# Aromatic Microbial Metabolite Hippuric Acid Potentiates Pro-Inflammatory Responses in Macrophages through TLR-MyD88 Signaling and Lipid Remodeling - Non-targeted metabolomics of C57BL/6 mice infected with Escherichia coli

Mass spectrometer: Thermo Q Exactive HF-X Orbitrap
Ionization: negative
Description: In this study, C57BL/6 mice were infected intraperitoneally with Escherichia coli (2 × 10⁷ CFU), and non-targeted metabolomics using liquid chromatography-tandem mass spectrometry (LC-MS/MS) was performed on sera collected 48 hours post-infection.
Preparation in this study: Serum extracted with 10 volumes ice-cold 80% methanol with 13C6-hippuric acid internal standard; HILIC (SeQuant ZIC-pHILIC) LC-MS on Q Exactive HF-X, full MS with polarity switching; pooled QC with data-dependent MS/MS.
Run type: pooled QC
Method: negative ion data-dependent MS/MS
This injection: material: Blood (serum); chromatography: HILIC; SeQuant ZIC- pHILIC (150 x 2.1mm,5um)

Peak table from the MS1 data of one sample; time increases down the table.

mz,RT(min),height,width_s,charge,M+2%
135.895,2.73,8.1e5,47,-,-
116.926,2.73,5.6e5,6,-,-
607.346,2.73,4.3e5,18,-,-
636.263,2.73,4.2e5,11,-,-
157.901,2.73,3.8e5,7,-,-
481.237,2.74,2.0e6,19,1,-
163.113,2.74,1.3e6,45,-,-
492.310,2.74,1.3e6,18,-,-
154.087,2.74,1.3e6,18,-,-
152.996,2.74,1.1e6,12,-,-
483.252,2.74,8.3e5,19,-,-
566.326,2.74,7.4e5,18,-,-
225.008,2.74,7.2e5,33,-,-
377.270,2.74,6.3e5,15,-,-
116.931,2.74,4.6e5,6,-,-
365.234,2.74,4.4e5,12,-,-
469.253,2.74,4.2e5,16,-,-
146.912,2.74,4.2e5,12,-,-
285.207,2.74,4.2e5,19,-,-
148.907,2.74,3.8e5,5,-,-
101.061,2.75,6.0e6,13,-,-
237.125,2.75,5.5e6,13,1,-
115.076,2.75,5.3e6,9,-,-
459.252,2.75,4.3e6,24,1,-
190.054,2.75,1.4e6,11,-,-
131.071,2.75,1.3e6,24,-,-
206.082,2.75,1.1e6,14,-,-
146.908,2.75,8.4e5,8,-,-
213.015,2.75,6.4e5,26,-,-
602.311,2.75,5.7e5,24,-,-
496.282,2.75,5.6e5,15,-,-
131.944,2.75,4.2e5,16,-,-
582.343,2.77,6.4e6,32,-,-
494.326,2.77,6.4e6,16,-,-
518.326,2.77,3.5e6,18,-,-
107.923,2.77,3.1e6,21,-,-
115.040,2.77,2.9e6,38,-,-
457.237,2.77,2.3e6,21,1,-
78.959,2.77,2.2e6,15,-,-
488.279,2.77,1.6e6,19,-,-
391.286,2.77,1.5e6,19,-,-
605.330,2.77,1.3e6,24,-,-
520.342,2.77,1.2e6,16,1,-
158.082,2.77,1.2e6,21,-,-
480.310,2.77,1.0e6,18,-,-
554.311,2.77,1.0e6,13,-,-
156.067,2.77,9.7e5,9,-,-
542.326,2.77,9.4e5,22,-,-
145.051,2.77,9.1e5,5,-,-
570.342,2.77,9.1e5,16,1,-
490.295,2.77,7.7e5,15,-,-
419.257,2.77,6.4e5,15,-,-
149.061,2.77,6.4e5,24,-,-
612.262,2.77,6.2e5,37,-,-
248.080,2.77,6.2e5,18,-,-
165.056,2.77,5.2e5,23,-,-
68.996,2.77,5.1e5,17,-,-
99.045,2.77,5.1e5,28,-,-
116.926,2.77,4.9e5,21,-,-
423.252,2.77,4.2e5,16,-,-
159.103,2.77,4.1e5,15,-,-
142.100,2.77,3.8e5,18,-,-
129.056,2.78,5.9e6,8,-,-
464.279,2.78,3.2e6,16,1,-
125.055,2.78,2.7e6,5,-,-
500.279,2.78,2.5e6,25,-,-
176.039,2.78,1.9e6,2,-,-
468.250,2.78,1.7e6,16,-,-
405.265,2.78,1.4e6,15,1,-
180.019,2.78,1.2e6,18,-,-
606.343,2.78,1.0e6,20,-,-
619.290,2.78,7.5e5,14,-,-
125.001,2.78,5.6e5,16,-,-
106.926,2.78,4.0e5,12,-,-
74.991,2.78,3.9e5,15,-,-
201.113,2.79,4.1e6,4,-,-
134.061,2.79,3.5e6,3,-,-
177.023,2.79,2.3e6,5,-,-
463.284,2.79,2.2e6,28,1,37
255.160,2.79,2.0e6,4,-,-
257.176,2.79,1.7e6,5,-,-
461.269,2.79,1.5e6,16,1,-
452.279,2.79,1.3e6,23,1,-
337.039,2.79,1.2e6,4,-,-
147.066,2.79,1.1e6,9,-,-
185.068,2.79,1.0e6,3,-,-
679.405,2.79,8.5e5,3,-,-
277.976,2.79,8.2e5,4,-,-
309.171,2.79,8.0e5,4,-,-
303.127,2.79,7.9e5,3,-,-
415.198,2.79,7.5e5,6,-,-
178.581,2.79,7.1e5,2,-,-
203.002,2.79,7.0e5,3,-,-
139.077,2.79,6.1e5,4,-,-
143.071,2.79,5.8e5,22,-,-
377.197,2.79,4.8e5,10,-,-
157.051,2.79,4.7e5,6,-,-
265.181,2.79,4.5e5,5,-,-
148.040,2.79,4.4e5,4,-,-
283.192,2.79,4.3e5,12,-,-
